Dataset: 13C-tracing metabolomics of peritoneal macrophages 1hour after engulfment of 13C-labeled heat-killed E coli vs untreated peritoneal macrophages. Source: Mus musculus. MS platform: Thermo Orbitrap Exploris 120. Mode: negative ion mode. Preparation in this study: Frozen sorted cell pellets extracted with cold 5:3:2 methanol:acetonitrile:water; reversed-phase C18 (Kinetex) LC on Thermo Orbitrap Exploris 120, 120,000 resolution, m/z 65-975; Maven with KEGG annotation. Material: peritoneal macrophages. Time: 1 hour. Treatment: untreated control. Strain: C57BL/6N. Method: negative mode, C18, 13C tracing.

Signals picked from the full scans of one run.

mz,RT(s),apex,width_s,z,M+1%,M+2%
128.035,149,3.0e5,30,-,-,-
214.189,149,2.4e5,3,-,-,-
751.632,149,1.9e5,6,-,-,-
451.292,149,1.8e5,7,-,-,-
145.087,149,1.7e5,12,-,-,-
501.362,149,1.4e5,9,-,-,-
339.194,149,1.1e5,2,-,-,-
101.024,149,6.7e5,21,-,-,-
712.492,149,5.4e5,4,1,49,-
297.280,149,4.0e5,3,-,-,-
194.049,149,2.2e5,29,-,-,-
747.565,149,1.9e5,10,-,-,-
390.295,149,1.6e5,3,-,-,-
337.205,149,1.5e5,2,-,-,-
371.317,150,3.3e5,1,-,-,-
413.327,150,3.0e5,3,-,-,-
627.575,150,1.3e5,2,-,-,-
681.480,150,1.3e5,2,-,-,-
791.543,150,1.2e5,4,-,-,-
187.134,150,1.1e5,1,-,-,-
301.217,150,5.0e5,1,-,-,-
115.040,150,4.8e5,47,-,-,-
871.535,150,2.8e5,2,1,50,-
252.073,150,2.0e5,12,-,-,-
83.050,150,1.6e5,8,-,-,-
309.153,150,1.5e5,3,-,-,-
369.266,150,1.3e5,3,-,-,-
269.103,150,1.3e5,5,-,-,-
497.093,151,2.5e5,1,-,-,-
766.515,151,1.5e5,5,-,-,-
329.161,151,1.3e5,4,-,-,-
347.262,151,1.1e5,2,-,-,-
223.028,151,5.6e5,1,-,-,-
341.270,151,4.9e5,2,-,-,-
776.557,151,2.8e5,7,-,-,-
311.259,151,2.4e5,4,-,-,-
804.576,151,2.1e5,12,-,-,-
473.367,151,2.0e5,7,-,-,-
215.129,151,1.8e5,12,-,-,-
393.296,151,1.4e5,2,-,-,-
72.993,151,1.3e5,5,-,-,-
840.575,151,1.3e5,3,-,-,-
431.320,151,1.2e5,3,-,-,-
723.498,151,9.8e4,3,-,-,-
383.317,151,7.6e5,2,1,33,-
397.333,151,3.0e5,2,-,-,-
564.344,151,4.0e5,1,-,-,-
731.487,151,2.4e5,9,-,-,-
738.508,152,6.2e5,7,1,53,-
85.029,152,3.3e5,4,-,-,-
285.244,152,3.0e5,2,-,-,-
687.578,152,2.4e5,2,1,65,-
229.145,152,1.8e5,9,-,-,-
513.356,152,1.6e5,5,-,-,-
125.061,152,1.6e5,8,-,-,-
289.130,152,1.5e5,2,-,-,-
395.317,152,1.4e5,4,-,-,-
843.595,152,1.3e5,2,-,-,-
255.124,152,1.1e5,3,-,-,-
749.532,152,9.0e5,32,-,-,-
846.622,152,4.2e5,5,-,-,-
586.532,152,3.6e5,14,-,-,-
367.269,152,2.5e5,10,-,-,-
669.586,152,2.0e5,2,-,-,-
757.503,152,2.0e5,18,-,-,-
767.521,152,1.7e5,4,-,-,-
466.310,152,1.6e5,18,-,-,-
375.267,152,1.4e5,1,-,-,-
301.166,152,1.2e5,3,-,-,-
756.518,152,2.8e5,3,1,37,-
160.038,152,1.6e5,4,-,-,-
156.945,152,1.2e5,3,-,-,-
227.165,153,1.3e5,3,-,-,-
545.388,153,1.1e5,2,-,-,-
187.098,153,5.9e5,2,-,-,-
165.019,153,4.6e5,48,-,-,-
405.286,153,1.7e5,1,-,-,-
389.347,153,1.5e5,6,-,-,-
702.514,153,1.3e5,3,-,-,-
475.346,153,1.2e5,2,-,-,-
443.259,153,1.1e5,2,-,-,-
765.507,153,2.2e5,8,-,-,-
114.020,153,1.4e5,4,-,-,-
178.067,153,1.4e5,3,-,-,-
261.985,153,1.3e5,6,-,-,-
183.012,153,1.2e5,3,-,-,-
467.276,153,1.0e5,3,-,-,-
80.917,154,8.7e5,55,-,-,-
134.047,154,1.1e5,3,-,-,-
389.286,154,4.1e5,2,-,-,-
84.009,154,2.2e5,28,-,-,-
245.067,154,1.7e5,9,-,-,-
389.278,154,1.6e5,2,-,-,-
341.306,154,1.5e5,4,-,-,-
826.560,154,1.4e5,2,-,-,-
777.563,154,1.3e5,2,-,-,-
325.179,154,1.1e5,3,-,-,-
431.229,154,1.1e5,3,-,-,-
843.539,154,8.3e5,2,1,46,17
909.550,154,6.1e5,2,1,58,-
